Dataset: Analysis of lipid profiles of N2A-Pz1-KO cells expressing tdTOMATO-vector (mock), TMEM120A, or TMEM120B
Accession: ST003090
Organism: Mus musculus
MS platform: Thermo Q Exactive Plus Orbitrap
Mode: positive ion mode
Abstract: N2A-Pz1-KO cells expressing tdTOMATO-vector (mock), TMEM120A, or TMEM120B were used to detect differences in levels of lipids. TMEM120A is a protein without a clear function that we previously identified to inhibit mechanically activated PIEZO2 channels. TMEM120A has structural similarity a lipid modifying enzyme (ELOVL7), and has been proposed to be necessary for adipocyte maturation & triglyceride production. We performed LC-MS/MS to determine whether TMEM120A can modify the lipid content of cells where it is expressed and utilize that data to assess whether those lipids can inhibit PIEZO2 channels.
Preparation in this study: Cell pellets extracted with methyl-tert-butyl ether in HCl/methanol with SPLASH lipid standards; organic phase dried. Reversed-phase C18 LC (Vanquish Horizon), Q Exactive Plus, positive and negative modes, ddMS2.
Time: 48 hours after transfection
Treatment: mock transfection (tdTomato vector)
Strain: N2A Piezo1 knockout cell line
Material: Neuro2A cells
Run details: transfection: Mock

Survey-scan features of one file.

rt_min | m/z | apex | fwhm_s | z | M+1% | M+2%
9.11 | 520.339 | 6.2e6 | 15 | 1 | 30 | 5
9.11 | 304.248 | 6.1e6 | 13 | 1 | 18 | 1
9.11 | 544.339 | 5.0e6 | 20 | 1 | 31 | 5
9.11 | 568.339 | 1.7e6 | 14 | - | - | -
9.11 | 566.321 | 9.1e5 | 13 | 1 | 30 | -
9.11 | 309.203 | 7.4e5 | 13 | - | - | -
9.12 | 542.321 | 1.1e6 | 15 | 1 | 29 | -
9.19 | 437.266 | 7.3e5 | 15 | - | - | -
9.20 | 508.339 | 2.0e6 | 13 | 1 | 27 | 4
9.21 | 548.274 | 1.0e6 | 18 | 1 | 28 | 5
9.23 | 502.292 | 3.7e7 | 11 | 1 | 28 | 5
9.23 | 526.292 | 1.1e7 | 18 | 1 | 30 | 4
9.23 | 342.372 | 2.7e6 | 12 | 1 | 25 | -
9.23 | 426.357 | 1.4e6 | 14 | 1 | 30 | -
9.23 | 478.292 | 1.9e7 | 12 | 1 | 25 | -
9.23 | 524.274 | 3.0e6 | 19 | 1 | 30 | -
9.26 | 358.367 | 2.8e6 | 12 | 1 | 25 | 3
9.26 | 394.243 | 1.0e6 | 13 | - | - | -
9.26 | 306.263 | 9.9e5 | 13 | 1 | 19 | -
9.26 | 658.509 | 8.2e5 | 13 | 1 | 36 | -
9.26 | 480.298 | 7.3e5 | 12 | 1 | 15 | -
9.26 | 468.389 | 7.1e5 | 17 | 1 | 27 | -
9.33 | 466.292 | 1.3e6 | 11 | 1 | 24 | 5
9.33 | 614.482 | 8.7e5 | 15 | 1 | 38 | -
9.37 | 570.354 | 1.7e6 | 12 | 1 | 34 | 7
9.40 | 518.321 | 1.7e7 | 13 | 1 | 26 | 4
9.40 | 570.456 | 9.7e5 | 15 | 1 | 34 | -
9.41 | 496.339 | 1.1e8 | 12 | 1 | 27 | 4
9.42 | 601.334 | 3.5e6 | 11 | - | - | -
9.42 | 1017.686 | 1.6e6 | 6 | 1 | 53 | 19
9.42 | 991.670 | 1.3e6 | 6 | 1 | 52 | 15
9.44 | 583.323 | 3.0e6 | 11 | 1 | 32 | -
9.44 | 602.337 | 1.1e6 | 11 | 1 | 20 | 7
9.44 | 475.296 | 7.5e5 | 11 | 1 | 33 | 8
9.46 | 546.354 | 3.1e6 | 17 | 1 | 32 | 5
9.46 | 550.289 | 7.3e5 | 11 | 1 | 37 | -
9.47 | 528.307 | 1.1e7 | 11 | 1 | 30 | 5
9.48 | 307.226 | 9.4e5 | 11 | 1 | 23 | -
9.49 | 526.313 | 5.0e6 | 12 | 1 | 27 | -
9.50 | 526.430 | 1.1e6 | 13 | 1 | 35 | -
9.53 | 454.292 | 4.3e6 | 11 | 1 | 24 | 3
9.53 | 430.388 | 7.2e5 | 12 | - | - | -
9.54 | 353.174 | 1.6e6 | 12 | 1 | 24 | 4
9.55 | 370.200 | 7.0e6 | 12 | 1 | 25 | 3
9.55 | 375.156 | 1.7e6 | 11 | - | - | -
9.57 | 504.308 | 1.6e7 | 19 | 1 | 29 | 5
9.58 | 339.289 | 8.5e5 | 15 | 1 | 30 | -
9.59 | 551.380 | 1.9e6 | 13 | 1 | 27 | -
9.60 | 482.404 | 1.2e6 | 14 | - | - | -
9.61 | 529.398 | 1.2e7 | 12 | 1 | 29 | 6
9.61 | 528.392 | 7.7e5 | 13 | - | - | -
9.62 | 1043.702 | 2.0e6 | 6 | 1 | 59 | 22
9.63 | 522.355 | 1.3e8 | 14 | 1 | 29 | 5
9.64 | 544.336 | 2.1e7 | 16 | 1 | 29 | 5
9.64 | 450.276 | 9.1e5 | 13 | - | - | -
9.65 | 560.310 | 7.2e5 | 15 | - | - | -
9.66 | 464.292 | 9.2e5 | 11 | 1 | 27 | -
9.72 | 438.378 | 1.0e6 | 14 | 1 | 22 | -
9.74 | 487.351 | 1.4e6 | 11 | - | - | -
9.74 | 1001.655 | 7.5e5 | 7 | 1 | 60 | 19
9.74 | 480.308 | 8.2e7 | 11 | 1 | 26 | 4
9.74 | 959.608 | 1.5e6 | 8 | 1 | 49 | 16
9.78 | 315.174 | 9.6e5 | 11 | 1 | 25 | -
9.79 | 572.370 | 1.1e6 | 10 | 1 | 37 | 6
9.81 | 346.258 | 7.8e5 | 25 | 1 | 22 | -
9.82 | 482.359 | 3.8e7 | 11 | 1 | 27 | 4
9.82 | 394.352 | 7.5e5 | 15 | - | - | -
9.83 | 504.341 | 5.1e6 | 11 | 1 | 26 | 5
9.83 | 529.529 | 1.5e6 | 11 | 1 | 39 | 7
9.85 | 510.355 | 1.3e6 | 11 | 1 | 32 | -
9.86 | 654.433 | 1.0e6 | 10 | 1 | 37 | 8
9.87 | 556.396 | 3.7e6 | 10 | 1 | 31 | 5
9.87 | 578.378 | 1.3e6 | 9 | 1 | 29 | 6
9.88 | 428.373 | 8.4e5 | 10 | 1 | 27 | 4
9.92 | 530.323 | 5.6e6 | 11 | 1 | 32 | 5
9.93 | 309.239 | 7.6e5 | 11 | 1 | 19 | -
9.96 | 440.313 | 2.7e6 | 11 | 1 | 24 | 3
9.98 | 548.370 | 2.2e6 | 22 | 1 | 31 | -
10.03 | 508.376 | 9.1e6 | 12 | 1 | 29 | 5
10.03 | 530.357 | 1.2e6 | 12 | 1 | 32 | -
10.05 | 536.370 | 8.7e5 | 13 | - | - | -
10.07 | 582.412 | 7.8e5 | 13 | 1 | 36 | 7
10.12 | 506.324 | 8.8e6 | 14 | 1 | 28 | 4
10.17 | 682.362 | 1.1e6 | 11 | - | - | -
10.17 | 466.329 | 6.9e5 | 13 | 1 | 27 | -
10.18 | 654.331 | 5.8e6 | 11 | 1 | 37 | -
10.18 | 637.304 | 3.7e6 | 11 | 1 | 36 | 8
10.18 | 738.425 | 2.1e6 | 12 | 1 | 44 | 10
10.18 | 724.409 | 2.0e6 | 12 | 1 | 46 | 11
10.19 | 659.286 | 1.4e6 | 10 | 1 | 37 | 8
10.22 | 396.310 | 7.7e5 | 11 | 1 | 24 | -
10.30 | 524.371 | 3.2e7 | 11 | 1 | 29 | 5
10.30 | 546.352 | 5.9e6 | 12 | 1 | 29 | 5
10.41 | 482.324 | 8.1e6 | 11 | 1 | 25 | 4
10.41 | 504.306 | 1.0e6 | 12 | 1 | 25 | -
10.43 | 696.480 | 3.9e6 | 11 | 1 | 39 | 10
10.44 | 532.339 | 1.5e6 | 12 | 1 | 33 | 6
10.44 | 718.462 | 6.9e5 | 10 | 1 | 43 | 10
10.45 | 572.368 | 2.0e6 | 12 | 1 | 32 | -
10.46 | 550.386 | 1.0e7 | 12 | 1 | 31 | 6
10.54 | 440.409 | 1.1e6 | 12 | 1 | 29 | 4
10.56 | 313.273 | 1.2e6 | 12 | 1 | 21 | 2
10.57 | 353.266 | 4.0e6 | 11 | 1 | 22 | -
10.57 | 331.284 | 3.0e6 | 11 | 1 | 21 | 2
10.57 | 508.339 | 1.2e7 | 16 | 1 | 28 | 5
10.57 | 348.274 | 1.3e6 | 11 | 1 | 19 | -
10.59 | 348.310 | 1.9e6 | 11 | 1 | 22 | 2
10.60 | 722.496 | 1.6e6 | 14 | 1 | 42 | -
10.62 | 530.321 | 1.6e6 | 17 | - | - | -
10.72 | 510.391 | 1.0e7 | 12 | 1 | 29 | 5
10.73 | 532.373 | 1.6e6 | 11 | 1 | 28 | -
10.75 | 584.428 | 8.1e5 | 11 | 1 | 32 | 6
10.77 | 379.281 | 2.7e6 | 11 | 1 | 23 | 2
10.78 | 357.299 | 1.9e6 | 11 | 1 | 22 | 3
10.78 | 309.242 | 8.0e5 | 11 | 1 | 19 | -
10.79 | 374.326 | 2.5e6 | 11 | 1 | 23 | 2
10.79 | 568.493 | 7.4e5 | 11 | 1 | 35 | 9
10.79 | 339.289 | 7.1e5 | 12 | - | - | -
10.82 | 413.323 | 1.1e7 | 11 | 1 | 25 | 3
10.82 | 391.341 | 5.1e6 | 11 | 1 | 23 | 3
10.82 | 436.399 | 1.0e6 | 11 | 1 | 27 | 4
10.83 | 408.368 | 6.2e6 | 11 | 1 | 24 | 3
10.84 | 534.355 | 1.7e6 | 13 | 1 | 33 | 5
10.85 | 468.344 | 2.1e6 | 11 | 1 | 26 | -
10.87 | 682.501 | 1.1e6 | 12 | 1 | 38 | 10
11.00 | 346.274 | 3.4e6 | 10 | 1 | 24 | 3
11.01 | 439.339 | 2.0e6 | 13 | 1 | 27 | 4
11.01 | 434.383 | 1.6e6 | 14 | 1 | 28 | 26
11.01 | 351.229 | 1.3e6 | 10 | 1 | 26 | 3
11.05 | 327.229 | 1.4e6 | 10 | - | - | -
11.07 | 322.274 | 2.0e6 | 11 | 1 | 22 | -
11.16 | 552.402 | 1.1e6 | 12 | 1 | 30 | -
11.17 | 406.352 | 7.9e5 | 12 | 1 | 26 | -
11.18 | 339.286 | 1.3e7 | 12 | 1 | 21 | 2
11.18 | 411.307 | 6.8e5 | 12 | 1 | 26 | -
11.19 | 317.305 | 1.0e7 | 11 | 1 | 21 | 2
11.19 | 334.331 | 6.1e6 | 11 | 1 | 22 | -
11.21 | 724.511 | 1.6e6 | 16 | 1 | 41 | -
11.26 | 348.289 | 2.2e6 | 15 | 1 | 25 | -
11.34 | 353.244 | 6.9e5 | 16 | 1 | 24 | -
11.35 | 306.276 | 1.2e6 | 15 | 1 | 20 | -
11.35 | 578.417 | 8.4e5 | 16 | 1 | 33 | 6
11.39 | 360.347 | 3.8e6 | 11 | 1 | 23 | 3
11.40 | 365.302 | 3.8e6 | 12 | 1 | 22 | 3
11.40 | 343.320 | 3.0e6 | 12 | 1 | 23 | -
11.41 | 710.532 | 6.8e5 | 10 | - | - | -
11.42 | 301.211 | 6.8e5 | 11 | 1 | 19 | -
11.44 | 536.370 | 3.4e6 | 13 | 1 | 30 | 5
11.44 | 310.310 | 9.9e5 | 12 | 1 | 22 | -
11.44 | 558.352 | 6.8e5 | 13 | 1 | 28 | 6
11.45 | 381.297 | 2.9e6 | 12 | 1 | 22 | 3
11.45 | 359.315 | 2.9e6 | 11 | 1 | 23 | 3
11.46 | 376.341 | 2.6e6 | 11 | 1 | 24 | 3
11.46 | 437.287 | 1.0e6 | 11 | 1 | 27 | 4
11.46 | 341.304 | 8.3e5 | 12 | 1 | 24 | -
11.49 | 432.331 | 3.7e6 | 12 | 1 | 26 | -
11.53 | 362.289 | 9.0e5 | 12 | 1 | 20 | -
11.54 | 357.347 | 1.0e6 | 11 | 1 | 24 | -
11.60 | 327.226 | 9.1e5 | 11 | 1 | 19 | -
11.63 | 313.321 | 7.2e5 | 10 | 1 | 22 | -
11.67 | 441.354 | 8.3e6 | 12 | 1 | 28 | 4
11.67 | 436.399 | 7.4e6 | 11 | 1 | 26 | 4
11.67 | 419.372 | 4.5e6 | 11 | 1 | 26 | -
11.67 | 464.430 | 9.1e5 | 10 | 1 | 28 | -
11.69 | 776.296 | 7.0e5 | 19 | 1 | 33 | -
11.74 | 350.305 | 9.3e5 | 11 | 1 | 25 | -
11.74 | 610.407 | 7.9e5 | 15 | 1 | 36 | -
11.76 | 478.388 | 6.6e6 | 11 | 1 | 33 | 5
11.76 | 436.342 | 1.6e6 | 11 | 1 | 28 | 4
11.76 | 464.373 | 7.7e5 | 11 | 1 | 29 | 4
11.77 | 492.404 | 4.6e6 | 11 | 1 | 32 | 6
11.78 | 391.284 | 1.3e7 | 11 | 1 | 27 | 3
11.78 | 413.266 | 1.9e6 | 11 | 1 | 27 | 4
11.80 | 736.511 | 5.0e6 | 12 | 1 | 43 | 10
11.82 | 416.373 | 1.8e6 | 11 | 1 | 27 | 4
11.84 | 458.420 | 4.6e6 | 11 | 1 | 30 | 4
11.84 | 388.341 | 3.5e6 | 11 | 1 | 23 | -
11.84 | 472.435 | 3.0e6 | 11 | 1 | 32 | 5
11.84 | 393.296 | 2.4e6 | 11 | 1 | 25 | -
11.85 | 371.315 | 1.2e7 | 11 | 1 | 24 | 3
11.85 | 365.302 | 9.5e5 | 11 | 1 | 24 | -
11.85 | 325.309 | 1.9e6 | 11 | 1 | 22 | 3
11.85 | 320.292 | 1.3e6 | 10 | 1 | 22 | -
11.85 | 468.440 | 6.9e5 | 12 | 1 | 33 | -
11.91 | 678.903 | 3.8e6 | 11 | 2 | 76 | -
11.92 | 341.352 | 1.0e6 | 11 | 1 | 22 | -
11.92 | 689.893 | 6.9e5 | 10 | 2 | 68 | -
11.97 | 762.527 | 2.3e6 | 12 | 1 | 44 | 10
11.99 | 1153.719 | 8.3e5 | 10 | 1 | 62 | 27
12.00 | 577.363 | 1.4e6 | 11 | 2 | 61 | -
12.01 | 346.339 | 2.4e6 | 11 | - | - | -
12.01 | 606.448 | 1.0e6 | 13 | - | - | -
12.02 | 390.393 | 8.1e5 | 10 | 1 | 28 | -
12.03 | 367.318 | 1.1e7 | 11 | 1 | 23 | 3
12.03 | 360.289 | 2.4e6 | 10 | 1 | 24 | 3
12.04 | 345.336 | 1.0e7 | 11 | - | - | -
12.04 | 362.362 | 8.7e6 | 11 | 1 | 23 | 3
12.10 | 336.289 | 3.5e6 | 11 | 1 | 22 | 2
12.11 | 319.263 | 9.2e5 | 11 | 1 | 22 | -
12.17 | 312.289 | 1.2e6 | 11 | - | - | -
